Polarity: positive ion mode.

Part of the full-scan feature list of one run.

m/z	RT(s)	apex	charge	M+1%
848.617	46	5.8e1	-	-
274.873	47	4.2e2	-	-
442.793	47	3.8e2	-	-
528.749	47	2.4e2	-	-
444.794	47	1.7e2	-	-
862.594	47	1.4e2	-	-
1032.516	47	1.3e2	-	-
948.555	47	1.2e2	-	-
1030.523	47	1.1e2	-	-
864.590	47	1.1e2	-	-
426.821	47	7.7e1	-	-
1016.542	47	6.1e1	-	-
1041.498	47	6.1e1	-	-
530.750	47	5.3e1	-	-
947.559	47	5.3e1	-	-
1073.502	47	5.3e1	-	-
290.843	47	2.8e3	-	-
206.878	47	1.8e3	-	-
542.724	47	1.3e3	1	8
458.763	47	9.8e2	-	-
526.752	47	4.9e2	-	-
460.765	47	4.5e2	-	-
380.766	47	1.8e2	-	-
778.634	47	1.7e2	-	-
794.607	47	1.7e2	-	-
694.674	47	1.7e2	-	-
716.610	47	1.5e2	-	-
610.713	47	1.5e2	-	-
190.913	47	1.4e2	-	-
291.854	47	1.4e2	-	-
796.611	47	1.4e2	-	-
294.847	47	1.1e2	-	-
880.563	47	1.1e2	-	-
1048.489	47	1.1e2	-	-
462.763	47	9.8e1	-	-
1200.448	47	9.0e1	-	-
1136.430	47	8.5e1	-	-
954.521	47	7.3e1	-	-
1216.414	47	6.9e1	-	-
1208.412	47	6.1e1	-	-
